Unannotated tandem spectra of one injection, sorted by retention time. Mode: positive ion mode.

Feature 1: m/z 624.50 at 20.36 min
355.071:69 600.472:56 609.460:37 610.186:100 611.187:46 612.185:46 613.203:45 613.412:31 615.441:55 616.444:31 617.453:34 619.483:37 621.398:93 622.404:29

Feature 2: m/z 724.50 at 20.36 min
184.073:61 668.075:100 669.082:50 701.561:33 702.536:47 706.028:41 709.451:77 710.453:38 711.490:88 712.483:50 713.500:99 714.510:54 716.525:29 722.527:34

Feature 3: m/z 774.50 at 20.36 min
184.073:78 751.512:47 753.502:97 755.481:55 758.231:100 758.580:74 759.227:65 760.217:53 760.578:75 761.565:78 766.540:46 767.493:54 770.496:62 771.510:44

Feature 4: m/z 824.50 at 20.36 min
184.074:24 425.215:56 441.191:100 442.196:21 802.598:30 803.516:18 803.616:25 804.542:31 810.531:22 811.531:19 812.529:19 815.621:20 816.614:18 818.553:18

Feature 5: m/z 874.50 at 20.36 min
599.506:64 602.483:83 627.544:87 850.680:60 853.480:57 855.416:56 855.561:83 857.486:61 859.532:93 860.534:59 863.570:67 869.569:100 870.506:65 871.503:90

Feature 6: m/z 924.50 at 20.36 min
524.314:35 627.537:100 628.550:50 812.294:35 887.560:37 905.527:68 906.223:38 907.265:36 909.565:33 910.593:33 911.640:32 914.565:35 920.586:35 922.668:47

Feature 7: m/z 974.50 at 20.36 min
668.076:75 669.072:64 916.162:55 953.576:41 954.540:54 956.887:41 958.168:73 959.609:77 961.516:44 962.151:50 963.781:75 964.652:92 965.527:41 966.667:100

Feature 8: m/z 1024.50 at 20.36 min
706.035:47 1000.898:47 1001.611:56 1002.636:100 1005.550:62 1007.627:60 1009.768:56 1011.109:50 1013.771:47 1016.637:63 1017.603:69 1018.586:57 1019.642:76 1024.505:44

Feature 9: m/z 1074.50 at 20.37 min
668.078:100 713.498:48 1051.582:58 1052.584:64 1052.771:46 1055.611:58 1062.690:61 1064.914:44 1068.502:59 1068.662:64 1069.652:53 1070.659:76 1071.279:47 1071.551:58

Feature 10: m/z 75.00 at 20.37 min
51.020:5 53.000:12 53.039:7 55.053:5 56.048:3 58.025:4 59.048:100 60.050:5 60.078:5 61.032:9 68.046:5 69.044:14 70.065:10 72.077:5

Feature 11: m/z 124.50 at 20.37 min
58.066:78 59.050:68 65.039:59 72.081:20 73.065:41 77.039:25 78.042:18 79.055:24 91.055:22 93.058:17 108.080:23 118.088:100 121.028:40 122.096:18

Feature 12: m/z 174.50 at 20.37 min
73.066:17 77.038:13 91.054:18 130.066:13 135.044:23 135.099:23 143.082:14 149.022:61 158.093:16 158.154:100 159.092:13 159.159:14 162.112:23 163.040:20

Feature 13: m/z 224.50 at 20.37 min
95.085:13 129.068:17 145.102:18 149.024:100 159.064:17 177.055:13 177.131:13 205.159:85 206.159:16 207.173:19 214.093:15 217.107:23 219.180:20 220.181:41

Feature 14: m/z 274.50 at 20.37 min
57.069:3 69.069:2 121.027:4 135.115:3 149.022:100 150.026:14 201.048:2 205.085:10 206.086:2 219.210:4 237.221:5 256.299:7 269.251:6 270.277:9

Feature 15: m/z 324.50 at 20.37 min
129.017:42 147.081:48 151.098:43 185.082:44 197.927:37 269.247:43 270.250:35 281.246:64 301.139:49 304.299:100 309.238:47 317.117:49 319.299:39 321.242:70

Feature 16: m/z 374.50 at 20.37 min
129.019:18 133.095:16 149.024:100 185.082:35 195.123:66 341.093:21 341.267:19 355.077:26 357.271:19 358.283:17 363.313:39 368.312:16 371.112:18 371.323:18

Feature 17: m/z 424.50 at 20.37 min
129.018:79 139.003:44 157.014:51 185.081:100 186.086:19 213.077:23 217.035:32 239.149:19 259.155:55 269.140:14 273.098:36 329.161:48 361.224:28 403.235:34

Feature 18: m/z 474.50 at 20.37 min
283.174:62 341.019:38 389.337:43 411.325:31 429.336:61 431.350:63 445.119:41 445.331:32 447.346:77 449.358:51 463.340:33 465.354:100 467.373:36 468.390:50

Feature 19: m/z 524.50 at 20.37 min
184.072:23 281.049:51 489.226:36 501.299:24 503.317:100 504.320:36 505.330:54 507.362:77 508.371:41 510.395:54 511.394:24 512.413:30 519.308:27 521.324:37

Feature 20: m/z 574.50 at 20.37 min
147.080:26 279.233:38 403.148:49 550.628:53 551.628:24 553.422:25 556.441:43 557.453:46 559.475:100 560.471:50 561.406:28 561.488:32 563.343:25 569.427:36

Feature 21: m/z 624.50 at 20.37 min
355.071:73 600.469:66 601.472:61 605.405:58 609.471:39 610.188:97 611.186:70 612.188:65 613.194:44 615.445:80 616.452:44 617.462:42 621.401:100 622.397:51

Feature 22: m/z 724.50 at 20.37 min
184.072:53 425.210:21 668.072:75 669.077:46 701.560:35 702.540:26 706.029:29 709.455:65 711.479:55 712.487:27 713.495:100 714.513:42 715.503:28 716.526:22

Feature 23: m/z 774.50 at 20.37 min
184.072:60 441.187:59 751.459:48 753.488:63 754.485:57 756.514:59 758.219:98 758.540:66 759.230:100 760.220:88 760.541:89 761.223:58 769.514:56 770.521:63

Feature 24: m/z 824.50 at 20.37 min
184.074:6 425.215:37 426.219:9 441.191:100 442.194:22 443.193:11 802.591:10 804.525:5 811.537:9 812.545:6 813.504:7 815.655:7 816.633:5 817.639:6

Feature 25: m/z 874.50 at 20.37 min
599.506:53 600.504:53 603.525:55 852.621:69 853.538:58 854.590:66 855.535:83 856.572:63 857.620:70 859.544:100 860.537:72 861.540:80 870.513:78 872.471:50

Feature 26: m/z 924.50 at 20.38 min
527.182:64 627.533:100 628.542:52 694.379:38 750.349:39 901.529:46 902.145:43 905.522:36 906.261:38 906.678:40 908.262:43 914.511:53 918.646:46 922.022:53

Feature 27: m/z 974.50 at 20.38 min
668.072:100 669.080:30 670.059:33 950.585:37 953.107:28 953.589:48 954.606:38 955.599:28 957.559:36 958.177:43 966.704:36 968.646:46 970.857:29 971.445:47

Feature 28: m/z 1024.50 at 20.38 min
112.892:27 1000.619:82 1001.354:35 1002.640:37 1007.638:32 1008.396:28 1010.695:36 1011.733:50 1017.368:43 1017.674:38 1018.580:38 1020.763:100 1022.495:36 1022.625:50

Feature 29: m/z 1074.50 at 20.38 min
668.077:100 669.080:66 713.522:54 1051.582:52 1054.744:79 1056.646:59 1056.901:59 1067.534:40 1068.319:53 1068.655:66 1069.610:40 1070.693:46 1071.646:60 1072.578:60

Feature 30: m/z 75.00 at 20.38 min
50.018:4 53.002:16 53.040:8 56.052:3 57.051:6 58.030:3 59.049:100 60.048:8 61.029:14 67.055:4 69.045:18 70.065:9 72.081:3 73.064:3

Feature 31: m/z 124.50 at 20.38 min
58.066:30 59.049:69 59.073:18 65.039:51 72.082:16 73.065:37 77.039:20 93.063:16 108.078:17 114.092:14 118.086:100 119.090:14 121.027:32 122.099:17

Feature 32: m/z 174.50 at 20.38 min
73.063:19 91.055:17 93.067:15 102.089:18 130.066:16 135.042:30 135.098:20 149.023:80 158.099:28 158.153:100 159.155:17 162.105:17 163.038:18 163.122:21

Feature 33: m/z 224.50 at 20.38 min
57.068:14 91.052:16 93.068:13 95.084:14 121.031:13 129.068:13 133.098:13 145.101:14 149.023:100 205.160:89 207.171:26 214.088:16 217.106:19 220.182:34

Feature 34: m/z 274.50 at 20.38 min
57.070:5 69.070:4 81.070:4 95.086:4 121.030:4 135.117:4 149.024:100 150.027:12 205.086:8 219.212:6 237.221:6 256.299:5 269.248:7 270.279:10

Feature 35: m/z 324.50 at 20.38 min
95.085:37 129.018:70 139.003:42 147.081:45 157.012:35 185.084:42 269.248:100 281.246:65 301.146:38 304.300:62 309.242:38 317.117:50 319.299:40 321.243:54

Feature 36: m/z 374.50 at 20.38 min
112.897:21 129.018:62 133.089:21 147.070:26 149.024:100 185.081:64 195.123:64 259.158:28 333.283:29 341.093:24 351.248:22 355.070:44 357.279:31 363.301:39

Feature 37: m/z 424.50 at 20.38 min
129.017:64 139.002:43 157.013:41 185.081:100 186.085:26 213.076:22 217.035:32 239.150:11 259.155:46 269.139:11 273.098:27 329.161:39 361.223:28 403.235:23

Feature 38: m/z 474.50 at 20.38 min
283.174:45 389.342:32 411.323:41 429.090:32 429.335:55 431.350:39 445.120:52 447.346:84 449.357:56 461.320:32 463.342:32 465.359:100 467.375:63 468.384:58

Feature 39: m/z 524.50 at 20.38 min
105.068:26 249.111:30 281.051:68 369.169:24 489.226:72 490.231:40 503.315:100 504.312:35 505.329:49 507.366:72 508.374:49 510.392:70 512.413:31 521.326:28

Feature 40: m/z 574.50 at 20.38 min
279.235:46 403.148:39 550.631:56 551.386:30 556.440:56 557.374:29 557.451:43 559.475:100 560.477:56 561.489:49 565.352:28 567.318:29 569.434:28 570.457:29

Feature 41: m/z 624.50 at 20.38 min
355.070:71 600.462:69 601.471:44 605.419:49 609.466:34 610.180:94 611.178:63 612.183:49 613.195:34 615.434:61 617.450:46 619.470:42 621.395:100 622.399:35

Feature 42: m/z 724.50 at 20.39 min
184.073:51 425.219:32 441.190:31 668.077:76 669.081:29 701.550:32 702.537:37 706.033:26 709.444:57 711.481:59 712.492:27 713.497:100 714.509:45 716.522:29

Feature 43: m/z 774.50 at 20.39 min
184.071:86 425.220:82 441.185:78 743.473:66 752.534:98 756.522:60 758.220:62 758.556:54 759.224:93 760.228:100 760.551:80 761.460:67 767.481:58 772.567:78

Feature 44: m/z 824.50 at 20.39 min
184.071:4 403.235:4 425.215:45 426.217:13 441.189:100 442.193:38 443.191:11 550.517:3 800.579:3 802.595:3 803.531:3 815.614:3 817.560:4 818.633:3

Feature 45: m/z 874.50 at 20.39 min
441.193:71 487.337:52 599.508:76 627.545:53 851.609:43 855.536:100 856.548:42 859.522:63 861.512:49 862.642:43 865.500:43 866.573:60 870.514:60 870.565:45

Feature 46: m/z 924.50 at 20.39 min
441.189:24 527.180:100 528.177:23 627.524:45 628.530:48 812.277:31 901.472:20 903.532:24 904.567:20 906.265:21 907.262:23 908.259:21 916.502:29 922.017:25

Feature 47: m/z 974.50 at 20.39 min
668.077:100 669.090:34 670.090:49 904.188:34 952.464:35 955.323:39 960.125:42 962.442:37 964.448:37 966.342:39 966.680:72 967.503:35 968.535:46 970.572:46

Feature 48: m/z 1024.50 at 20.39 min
527.194:67 928.200:51 985.978:49 1000.646:85 1001.161:39 1001.654:85 1003.615:49 1005.295:57 1005.630:71 1010.805:71 1011.722:50 1012.677:100 1013.440:43 1016.547:43

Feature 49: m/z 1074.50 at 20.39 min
668.069:88 713.499:52 1051.594:53 1052.588:60 1055.588:100 1056.348:53 1059.539:61 1060.678:51 1064.676:74 1067.659:98 1068.599:47 1068.816:67 1070.765:47 1071.731:54

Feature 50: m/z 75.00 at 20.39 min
52.032:4 53.003:12 53.040:5 55.055:5 59.050:100 60.051:10 60.083:2 61.028:5 65.039:4 67.053:3 69.046:12 70.065:5 72.081:6 73.064:5

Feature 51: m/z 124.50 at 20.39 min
58.064:54 59.048:73 59.072:22 65.037:45 72.081:24 73.064:40 77.038:19 91.054:29 107.068:20 108.077:20 114.090:19 118.085:100 121.027:36 122.095:34

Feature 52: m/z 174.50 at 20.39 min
57.070:14 73.064:21 91.053:15 102.092:17 105.072:15 107.079:12 135.045:21 135.102:16 149.021:46 158.097:13 158.152:100 162.115:13 163.042:25 171.148:14

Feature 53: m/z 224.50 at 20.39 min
93.069:14 141.002:13 145.101:20 149.024:91 159.066:27 173.081:17 177.126:18 203.146:14 205.159:100 206.164:16 207.165:15 217.111:17 219.180:23 220.183:32

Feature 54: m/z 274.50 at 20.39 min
57.070:5 69.071:4 81.070:3 83.086:3 121.030:5 149.024:100 150.027:13 201.047:3 205.085:7 219.211:9 237.220:7 256.301:6 269.247:6 270.275:8

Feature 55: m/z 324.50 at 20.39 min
121.102:22 129.019:41 139.003:31 147.082:21 219.209:24 237.219:36 269.248:100 270.253:22 281.245:51 301.139:21 304.300:39 309.242:35 317.118:27 319.301:25

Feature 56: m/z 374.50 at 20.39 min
129.017:64 129.053:24 149.022:100 185.080:85 195.121:66 259.152:41 333.279:29 341.089:22 341.267:31 351.284:21 355.063:24 355.263:21 357.274:31 363.302:49

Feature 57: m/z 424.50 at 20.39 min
129.017:68 139.001:43 157.012:46 185.080:100 186.083:14 213.075:25 217.034:31 259.153:47 273.096:31 329.158:44 330.163:15 361.220:28 403.231:32 404.233:13

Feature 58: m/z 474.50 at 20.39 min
105.070:42 283.175:45 341.020:48 411.327:40 429.087:45 429.334:69 431.345:52 445.117:40 447.346:94 449.355:59 465.355:100 466.362:43 467.371:54 468.386:60

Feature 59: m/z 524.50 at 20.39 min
105.070:32 249.114:28 281.051:39 369.173:27 489.230:100 490.233:44 503.319:48 504.323:24 505.333:25 507.362:44 508.373:26 509.380:16 510.392:34 512.419:16

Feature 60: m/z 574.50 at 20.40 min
279.234:49 403.145:32 550.626:66 551.624:30 556.444:82 557.372:37 557.455:55 559.473:100 560.481:34 561.317:49 561.478:56 562.329:31 563.340:35 571.344:37

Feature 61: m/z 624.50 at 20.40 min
355.071:65 600.472:58 601.470:47 605.419:46 607.426:28 609.463:28 610.182:86 611.186:57 612.186:45 615.440:43 617.458:31 619.483:25 621.397:100 622.404:37

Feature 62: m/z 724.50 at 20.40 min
184.075:40 668.077:39 669.078:20 701.561:21 702.538:34 703.558:31 706.035:21 709.450:39 711.488:79 712.491:40 713.494:100 714.506:58 715.495:28 722.545:17

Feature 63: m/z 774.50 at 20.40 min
425.215:47 441.189:45 752.528:36 754.467:64 758.221:92 758.556:67 759.228:51 759.507:34 759.566:36 760.221:54 760.570:55 764.542:37 767.501:100 770.500:32

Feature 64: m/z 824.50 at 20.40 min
184.071:4 403.231:6 425.214:48 426.218:14 441.187:100 442.193:30 443.186:12 444.195:3 802.576:3 803.528:3 811.512:3 815.620:4 816.612:3 817.633:4

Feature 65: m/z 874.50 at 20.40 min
425.219:58 599.507:100 600.486:63 603.527:70 604.535:61 627.529:84 853.545:56 859.529:67 859.581:50 860.491:59 862.641:75 868.565:84 869.563:57 871.514:57

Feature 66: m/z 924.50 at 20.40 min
441.191:15 489.233:11 527.179:100 528.185:27 529.185:11 627.536:22 752.318:10 888.560:11 901.504:12 902.578:10 906.679:10 907.504:11 918.874:17 921.628:11

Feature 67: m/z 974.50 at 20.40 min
441.194:43 668.073:99 669.085:74 713.498:41 950.613:100 952.600:78 955.492:41 956.931:38 960.172:39 962.638:43 966.688:42 969.049:35 970.601:61 974.508:39

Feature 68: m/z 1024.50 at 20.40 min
441.186:42 527.182:100 609.445:37 713.485:47 1003.660:37 1004.587:50 1008.508:66 1008.618:64 1010.686:53 1017.495:42 1017.632:37 1018.637:70 1019.570:53 1020.675:83

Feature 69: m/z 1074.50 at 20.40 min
668.079:49 669.071:42 1051.623:44 1052.820:28 1054.735:40 1054.862:100 1057.791:28 1059.349:32 1062.588:29 1062.656:31 1066.561:37 1067.661:100 1068.663:33 1069.656:57

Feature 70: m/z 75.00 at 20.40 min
52.030:5 53.001:9 53.039:8 57.061:5 58.028:6 59.049:100 60.050:8 60.079:6 61.030:9 65.039:5 67.052:4 68.995:4 69.044:15 70.064:11

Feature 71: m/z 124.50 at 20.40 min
58.066:32 59.048:88 65.038:61 72.081:25 73.065:50 77.037:23 79.053:15 91.053:18 93.059:16 107.080:16 118.085:100 119.087:15 121.029:51 122.096:22

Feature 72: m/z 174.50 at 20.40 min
73.064:22 102.090:15 115.056:12 121.028:15 135.044:14 135.101:16 149.024:44 151.108:14 158.098:14 158.153:100 163.040:17 165.090:13 170.095:22 171.110:13

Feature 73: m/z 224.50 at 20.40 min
121.102:17 129.068:18 131.090:19 149.024:100 155.073:18 165.066:21 177.053:16 197.135:18 205.161:100 206.162:28 217.108:22 219.183:18 220.183:23 221.189:18

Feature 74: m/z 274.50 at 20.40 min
57.069:5 95.085:3 121.027:4 121.100:4 135.115:5 149.022:100 149.132:4 150.026:16 205.086:6 219.211:12 237.221:12 256.298:8 269.247:10 270.265:8

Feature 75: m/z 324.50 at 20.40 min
129.017:44 139.000:26 147.078:21 157.012:20 185.080:32 219.211:27 237.222:36 269.248:100 270.253:24 281.244:24 304.301:25 309.238:31 317.116:24 319.297:36

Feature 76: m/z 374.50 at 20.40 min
129.017:66 133.085:22 149.021:100 185.080:82 195.121:67 259.153:44 333.277:22 343.257:21 355.067:29 357.271:23 360.365:28 363.302:32 365.284:24 371.108:22

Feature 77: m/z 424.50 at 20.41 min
129.018:65 139.002:43 157.013:50 185.081:100 186.084:22 213.076:26 217.035:31 259.155:46 269.140:13 273.097:28 329.161:39 330.165:14 361.224:27 403.234:30

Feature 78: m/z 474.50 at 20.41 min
105.070:100 283.173:57 413.342:42 429.335:96 431.350:53 445.113:58 447.346:88 448.351:32 449.355:41 463.338:35 465.353:92 466.357:36 467.366:62 468.387:60

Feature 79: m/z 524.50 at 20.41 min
105.069:38 249.113:31 281.052:28 369.169:27 489.227:100 490.229:47 503.315:44 504.315:17 505.323:19 507.361:29 508.373:21 509.381:14 510.390:22 521.327:14

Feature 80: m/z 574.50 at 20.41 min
279.235:54 539.416:44 550.629:58 551.382:31 551.632:34 556.440:85 557.453:81 559.473:100 560.470:50 561.306:31 561.409:38 561.483:41 562.342:27 570.450:37

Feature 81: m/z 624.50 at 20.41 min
355.071:78 356.068:29 600.465:81 601.469:43 609.457:37 610.184:100 611.184:62 612.183:48 613.194:35 614.473:39 615.435:50 619.482:22 621.401:84 622.406:39

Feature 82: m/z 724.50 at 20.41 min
184.075:58 425.214:29 668.078:61 669.080:28 701.555:42 702.545:33 703.569:29 709.456:39 711.495:79 712.490:51 713.493:100 714.514:73 715.521:30 717.536:30

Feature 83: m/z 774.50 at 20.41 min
184.074:94 425.211:86 441.180:47 753.441:45 755.523:61 757.472:51 758.226:100 758.560:60 759.220:92 759.575:66 760.544:76 761.221:50 767.507:62 768.508:75

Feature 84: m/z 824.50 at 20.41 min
184.073:4 403.233:4 425.215:66 426.216:16 427.221:3 441.189:100 442.194:32 443.186:22 802.583:4 804.559:3 811.537:4 815.633:3 816.623:3 818.616:3

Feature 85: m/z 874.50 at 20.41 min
425.211:39 599.498:57 600.494:46 603.538:35 736.341:36 854.500:39 855.541:100 857.553:56 859.517:56 859.942:46 861.251:45 866.515:37 870.554:87 872.533:36

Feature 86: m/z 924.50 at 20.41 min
441.183:12 489.223:12 527.185:100 528.178:32 529.186:14 627.535:15 901.588:9 906.667:9 908.524:11 909.553:9 910.530:12 920.587:10 922.055:9 922.678:15

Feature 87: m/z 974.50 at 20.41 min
489.230:88 506.264:79 668.072:100 669.079:65 950.560:71 951.545:61 951.616:72 952.815:61 960.162:58 961.606:61 963.477:69 965.471:78 968.661:72 970.590:87

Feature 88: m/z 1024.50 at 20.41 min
527.178:100 528.186:31 529.186:16 812.287:13 1000.633:17 1003.631:18 1006.629:18 1008.578:20 1010.951:14 1012.375:15 1012.589:15 1015.681:20 1018.427:15 1021.449:13

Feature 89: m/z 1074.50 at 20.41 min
668.081:73 990.170:48 1050.823:50 1051.624:60 1053.568:78 1055.587:78 1055.803:64 1058.403:68 1058.767:50 1059.755:100 1060.708:96 1061.660:64 1067.628:79 1069.709:50

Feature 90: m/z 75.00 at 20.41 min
51.023:4 53.001:14 53.037:7 55.052:5 58.033:4 59.048:100 60.048:18 60.079:4 61.034:9 65.036:4 68.051:4 69.043:23 70.065:10 72.079:6

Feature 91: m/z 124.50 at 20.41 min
58.065:56 59.049:80 65.039:43 73.064:53 77.039:20 91.055:16 93.058:21 100.075:17 107.077:16 108.078:23 109.012:22 118.086:100 121.030:37 122.096:23

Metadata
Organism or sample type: Homo sapiens
Acquired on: TripleTOF 5600+
Sample: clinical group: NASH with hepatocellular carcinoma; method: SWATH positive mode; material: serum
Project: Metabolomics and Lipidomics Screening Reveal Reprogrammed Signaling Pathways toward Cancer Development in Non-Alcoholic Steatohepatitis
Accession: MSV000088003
